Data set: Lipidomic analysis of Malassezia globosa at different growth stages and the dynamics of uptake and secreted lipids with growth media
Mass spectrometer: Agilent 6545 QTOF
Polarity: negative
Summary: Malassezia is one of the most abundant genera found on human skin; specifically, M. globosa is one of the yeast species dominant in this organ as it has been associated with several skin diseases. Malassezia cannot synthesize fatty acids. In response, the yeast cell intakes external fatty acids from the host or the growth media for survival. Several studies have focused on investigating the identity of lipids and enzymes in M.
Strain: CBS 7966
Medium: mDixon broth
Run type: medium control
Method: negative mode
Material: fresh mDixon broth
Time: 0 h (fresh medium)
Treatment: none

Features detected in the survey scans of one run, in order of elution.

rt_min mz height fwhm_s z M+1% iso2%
23.87 1910.430 1.1e3 5 1 127 -
23.87 415.319 2.2e3 9 - - -
23.87 500.366 1.9e3 11 - - -
23.87 298.048 1.8e3 5 - - -
23.87 1953.473 1.4e3 4 1 90 77
23.90 399.312 1.9e3 10 - - -
23.90 471.334 1.2e3 11 - - -
23.91 557.368 1.2e3 6 - - -
23.94 294.182 1.1e3 2 - - -
23.96 460.334 1.0e3 6 - - -
23.98 415.310 2.5e3 5 - - -
23.98 543.318 1.2e3 18 1 45 -
24.01 326.188 1.2e3 2 - - -
24.02 769.622 1.7e3 15 - - -
24.02 297.154 1.1e3 5 - - -
24.03 755.625 2.3e3 18 - - -
24.03 415.315 2.3e3 4 - - -
24.05 531.318 1.7e3 17 - - -
24.06 443.320 1.2e3 11 - - -
24.06 532.319 1.0e3 7 - - -
24.06 573.309 1.1e3 12 - - -
24.07 143.901 2.1e3 12 - - -
24.09 163.004 1.2e3 12 - - -
24.10 487.357 2.0e3 3 - - -
24.10 982.990 1.4e3 5 - - -
24.10 177.001 1.1e3 11 - - -
24.11 415.308 2.5e3 5 - - -
24.11 462.314 1.4e3 6 - - -
24.12 257.937 1.1e3 35 - - -
24.12 515.322 3.2e3 17 - - -
24.12 514.325 2.4e3 12 - - -
24.12 768.623 1.1e3 5 - - -
24.12 503.326 1.1e3 4 - - -
24.12 471.333 1.1e3 6 - - -
24.13 448.317 1.2e3 8 - - -
24.13 559.313 1.1e3 7 - - -
24.13 118.899 1.1e3 3 - - -
24.14 756.627 2.1e3 2 1 38 -
24.14 429.304 2.0e3 11 - - -
24.14 414.327 1.1e3 8 - - -
24.15 428.307 1.3e3 5 - - -
24.15 444.321 1.5e3 18 - - -
24.15 1845.145 1.1e3 9 1 64 54
24.16 225.027 1.2e3 8 - - -
24.16 373.065 1.6e3 6 - - -
24.16 1783.175 1.4e3 6 - - -
24.16 1676.392 1.3e3 13 1 115 -
24.16 1785.177 1.1e3 11 - - -
24.17 1824.429 1.8e3 8 - - -
24.17 1827.428 1.8e3 11 - - -
24.17 115.002 3.0e3 8 - - -
24.17 319.100 2.0e3 3 - - -
24.17 104.021 1.9e3 4 - - -
24.17 274.060 1.6e3 6 - - -
24.17 460.335 1.4e3 5 - - -
24.17 1907.440 1.2e3 3 - - -
24.17 1605.372 1.1e3 11 - - -
24.18 305.048 3.2e3 5 - - -
24.18 304.052 3.2e3 6 - - -
24.18 217.054 2.2e3 4 - - -
24.18 428.272 2.0e3 7 - - -
24.18 305.104 1.5e3 4 - - -
24.18 1784.178 1.3e3 8 - - -
24.18 261.005 1.2e3 6 - - -
24.18 530.468 1.2e3 6 - - -
24.18 265.052 3.1e3 3 - - -
24.18 289.058 2.3e3 4 - - -
24.18 147.008 2.3e3 2 - - -
24.18 165.001 1.9e3 7 - - -
24.18 132.013 1.7e3 8 - - -
24.18 173.061 1.6e3 4 - - -
24.18 1678.392 1.5e3 11 1 100 -
24.18 1603.372 1.5e3 7 - - -
24.19 318.104 2.2e3 4 - - -
24.19 277.055 2.1e3 4 - - -
24.19 317.107 1.5e3 4 - - -
24.19 203.016 1.5e3 8 - - -
24.19 112.007 1.5e3 3 - - -
24.19 445.086 1.2e3 6 - - -
24.19 216.054 1.1e3 5 - - -
24.20 201.056 1.7e3 4 - - -
24.20 276.058 1.4e3 3 - - -
24.20 200.059 1.4e3 5 - - -
24.20 404.103 1.4e3 3 - - -
24.20 289.109 1.3e3 6 - - -
24.20 313.218 1.3e3 6 - - -
24.20 260.007 1.2e3 7 - - -
24.20 529.464 2.7e3 7 - - -
24.20 275.057 2.0e3 6 - - -
24.20 190.004 1.7e3 4 - - -
24.20 713.623 1.6e3 11 - - -
24.20 1823.427 1.1e3 9 - - -
24.20 172.064 1.1e3 6 - - -
24.21 144.052 2.5e3 5 - - -
24.21 232.013 1.7e3 12 - - -
24.21 567.381 1.7e3 10 - - -
24.21 303.055 1.4e3 6 - - -
24.21 202.019 1.4e3 4 - - -
24.21 430.272 1.9e3 12 - - -
24.21 1828.428 1.5e3 10 - - -
